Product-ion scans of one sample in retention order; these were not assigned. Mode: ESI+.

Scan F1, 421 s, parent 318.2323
69.072 32
79.056 36
81.072 53
83.087 62
95.086 100
97.103 44
105.069 54
109.100 35
110.977 32
111.081 42
119.085 37
121.102 71
123.117 31
128.986 63
133.100 53
135.117 30
146.996 31
147.118 37
149.135 32
161.133 42
163.146 37
175.147 47
203.063 38
225.161 53
257.106 44
259.123 32
263.241 31
295.167 38

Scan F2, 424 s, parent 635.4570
337.206 69
338.208 13
339.198 2
355.215 100
356.220 23
357.218 3
635.457 6

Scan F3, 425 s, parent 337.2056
95.087 3
115.980 1
121.101 1
133.101 1
147.114 1
149.135 1
203.061 1
243.093 1
319.196 24
320.202 3
337.205 100

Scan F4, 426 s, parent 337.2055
146.997 2
222.078 2
225.160 3
319.194 26
320.198 4
335.190 7
337.205 100

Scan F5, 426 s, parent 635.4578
337.205 72
338.212 15
339.191 3
355.216 100
356.218 22
357.217 4
635.449 4

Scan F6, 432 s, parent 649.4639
184.074 3
335.217 6
337.230 5
353.207 4
355.240 3
377.230 3
547.288 3
647.449 6
649.463 100

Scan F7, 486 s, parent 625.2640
393.970 3
413.978 2
455.988 3
475.992 3
477.991 5
540.006 11
541.007 2
558.015 4
622.028 100
623.032 23
625.266 2

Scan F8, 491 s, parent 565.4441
293.209 14
294.212 3
295.224 11
296.226 2
563.271 1
563.378 1
563.426 1
565.444 100

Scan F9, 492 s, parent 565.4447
293.209 14
294.213 3
295.224 10
296.227 2
563.274 1
563.370 1
563.429 1
565.444 100

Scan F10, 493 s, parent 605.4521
309.205 4
325.211 100
326.216 21
337.205 2
341.197 6
531.239 4
550.260 3
559.237 2
591.263 9
602.372 2
603.409 8

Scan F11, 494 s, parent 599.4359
279.230 7
319.194 20
320.196 4
337.205 100
338.208 21
355.216 15
356.218 2

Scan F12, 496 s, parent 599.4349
109.102 3
279.234 6
280.230 2
319.196 23
320.195 4
325.214 2
337.205 100
338.207 19
339.211 4
355.217 12

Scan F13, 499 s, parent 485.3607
483.378 16
485.360 100

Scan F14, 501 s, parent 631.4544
279.232 2
293.207 4
319.224 11
321.239 2
333.203 10
335.219 23
336.223 2
337.230 3
361.186 1
361.234 19
362.236 4
629.443 5
631.455 100

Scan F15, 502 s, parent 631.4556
293.207 5
319.223 8
321.234 2
333.203 11
334.203 2
335.221 25
336.225 6
337.237 2
353.225 3
355.069 3
361.237 21
362.235 4
629.434 10
631.455 100

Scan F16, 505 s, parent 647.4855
333.240 13
334.243 5
337.235 100
338.239 21
644.454 2
647.485 43

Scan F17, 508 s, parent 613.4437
297.237 1
315.192 3
317.206 4
318.214 2
319.225 12
321.238 10
322.248 1
327.230 5
328.232 5
331.194 1
333.201 3
341.204 7
342.210 2
343.224 1
539.238 1
595.439 2
610.274 2
610.418 1
611.303 1
611.360 1
611.424 10
611.907 2
613.443 100

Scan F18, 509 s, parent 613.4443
319.225 100
320.229 6
321.241 65
322.245 4
611.427 8
613.441 14

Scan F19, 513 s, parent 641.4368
117.092 5
341.207 27
343.225 26
344.218 5
552.273 8
553.270 5
621.269 6
624.432 5
638.437 6
639.286 19
639.448 15
641.432 100

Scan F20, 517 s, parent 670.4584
117.094 6
175.134 4
233.175 4
670.457 100

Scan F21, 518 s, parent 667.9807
117.090 100
233.174 67
447.294 82
665.474 60

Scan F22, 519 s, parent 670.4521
117.092 5
175.132 6
233.176 3
505.333 3
667.445 4
670.458 100

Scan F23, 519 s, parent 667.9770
117.093 100
175.132 58
186.121 50
505.337 56
665.375 38
665.420 62
665.488 58

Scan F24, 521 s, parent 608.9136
87.046 12
91.059 3
95.087 4
109.102 6
123.116 4
137.131 5
161.133 4
223.065 7
225.045 3
243.213 6
261.221 8
263.235 4
279.230 14
280.235 5
285.013 9
299.062 9
355.070 19
356.071 6
357.067 7
359.027 7
371.098 5
460.232 4
547.270 28
548.282 6
588.386 11
588.886 4
607.291 100
607.379 7

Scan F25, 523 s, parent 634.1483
223.065 37
224.065 17
225.058 25
226.050 20
282.051 11
285.011 24
286.012 20
287.005 28
288.002 10
299.062 15
300.062 37
301.058 29
302.060 21
355.072 28
356.069 37
357.068 64
358.068 70
359.068 23
360.026 20
361.024 19
362.030 12
363.024 11
373.099 15
374.106 15
375.096 14
631.401 10
631.445 14
634.151 100

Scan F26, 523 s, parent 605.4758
87.045 4
307.160 1
307.224 19
321.238 8
322.247 2
547.275 8
548.274 2
603.320 1
603.410 10
605.476 100

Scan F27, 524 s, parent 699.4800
117.089 5
175.135 9
233.173 2
306.279 3
313.203 3
447.295 3
621.426 3
639.467 3
697.466 2
697.512 3
699.477 100

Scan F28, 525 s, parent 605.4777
307.225 17
308.227 3
321.239 11
322.244 4
547.266 8
603.410 18
605.474 100

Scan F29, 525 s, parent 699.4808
87.046 2
117.092 4
306.287 2
355.069 3
380.245 2
447.288 3
563.375 2
621.424 3
699.477 100

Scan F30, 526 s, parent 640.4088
87.045 10
533.320 2
617.405 7
617.909 3
640.411 100

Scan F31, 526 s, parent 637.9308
87.045 100
145.087 17
417.248 15
617.411 61
617.910 22
635.153 37
635.445 20
636.158 18

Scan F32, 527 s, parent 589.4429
175.033 3
310.308 3
337.234 6
558.011 2
587.408 8
587.551 7
589.442 100

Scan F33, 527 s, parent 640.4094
87.044 7
133.085 2
139.076 2
399.236 2
617.414 5
617.909 4
637.436 2
640.409 100

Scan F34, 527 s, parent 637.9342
87.045 100
203.126 34
475.295 24
617.406 44
617.897 24
635.146 61
635.398 31
636.146 26
636.429 29

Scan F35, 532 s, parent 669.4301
87.045 15
203.126 2
333.243 2
361.233 3
646.422 6
646.934 4
666.450 3
669.431 100

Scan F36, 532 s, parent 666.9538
87.045 100
117.091 23
203.128 29
646.433 54
646.921 31
647.420 20
663.470 56
665.445 23

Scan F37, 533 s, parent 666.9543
87.045 100
203.131 46
261.168 31
646.435 68
646.931 53
663.434 62
664.431 44
664.463 60

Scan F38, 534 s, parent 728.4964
117.092 8
157.104 3
175.136 3
233.174 4
389.256 3
505.336 3
724.819 4
725.143 6
725.493 3
725.831 4
726.164 5
728.500 100

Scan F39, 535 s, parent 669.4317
87.046 14
158.966 4
226.944 4
417.244 4
646.423 6
646.925 7
667.456 6
669.431 100

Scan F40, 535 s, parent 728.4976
117.093 8
175.134 5
186.123 4
389.250 3
724.814 3
725.143 8
725.501 6
725.825 5
728.499 100

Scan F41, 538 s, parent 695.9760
87.045 100
203.131 57
216.923 31
226.951 62
675.443 41
693.447 28

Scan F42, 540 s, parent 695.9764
87.046 100
203.128 47
226.952 48
261.173 34
417.239 26
675.450 42
692.458 27
693.461 26
694.469 28

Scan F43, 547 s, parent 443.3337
90.978 7
184.887 5
262.865 5
441.320 5
441.359 5
443.334 100

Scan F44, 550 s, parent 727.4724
87.045 24
157.130 4
203.126 10
341.201 5
467.319 4
533.330 4
724.812 11
725.151 9
725.486 14
725.852 8
727.473 100

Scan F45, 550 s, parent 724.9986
87.046 100
200.123 20
226.954 19

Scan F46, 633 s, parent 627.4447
90.978 38
117.092 38
158.964 24
216.923 43
226.951 76
313.194 22
351.236 28
355.066 32
380.824 22
389.253 44
409.263 36
429.289 29
438.794 29
447.291 52
496.336 34
505.346 44
563.372 31
621.419 32
622.421 21
624.034 100

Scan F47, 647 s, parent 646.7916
80.950 29
99.081 33
107.969 46
157.102 32
158.962 34
175.032 38
226.953 38
322.203 41
380.248 64
389.248 49
409.274 30
438.286 47
445.276 27
447.294 100
448.299 43
467.321 33
467.812 30
505.338 97
563.377 49
621.416 69

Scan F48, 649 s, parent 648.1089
90.976 3
117.091 5
157.117 4
158.964 4
175.033 4
216.920 3
226.950 10
233.174 4
255.155 3
342.220 3
371.238 3
380.248 5
380.749 3
389.248 7
409.269 5
438.284 5
447.294 12
448.293 4
467.310 7
467.816 5
505.334 10
506.334 3
525.354 6
563.378 9
621.428 6
622.423 5
646.421 8
648.109 100

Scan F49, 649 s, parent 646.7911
117.094 53
157.121 58
158.962 100
175.137 35
216.924 40
226.951 54
234.176 35
255.158 39
313.200 43
352.229 50
371.245 39
380.246 56
380.749 35
381.253 35
389.249 83
409.270 62
438.294 50
447.292 83
448.290 38
467.320 97
467.809 64
496.337 55
496.839 67
497.337 35
505.319 58
563.376 99
564.380 51
621.418 74

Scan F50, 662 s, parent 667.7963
90.977 7
117.089 4
158.963 14
226.951 45
409.266 7
409.776 7
438.277 4
447.289 9
496.331 5
525.349 7
563.376 10
583.387 5
621.421 4
648.443 7
667.787 100

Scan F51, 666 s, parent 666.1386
87.046 47
90.975 19
117.089 15
157.105 23
158.962 48
175.033 16
175.131 19
226.952 100
247.834 13
291.216 15
322.204 12
331.208 22
389.252 25
409.266 19
438.284 16
438.795 20
447.289 26
467.806 14
496.345 15
505.327 29
554.870 13
554.966 12
563.376 24
621.413 28
622.413 14
663.431 29

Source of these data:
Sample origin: Mus musculus
MS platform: maXis
Study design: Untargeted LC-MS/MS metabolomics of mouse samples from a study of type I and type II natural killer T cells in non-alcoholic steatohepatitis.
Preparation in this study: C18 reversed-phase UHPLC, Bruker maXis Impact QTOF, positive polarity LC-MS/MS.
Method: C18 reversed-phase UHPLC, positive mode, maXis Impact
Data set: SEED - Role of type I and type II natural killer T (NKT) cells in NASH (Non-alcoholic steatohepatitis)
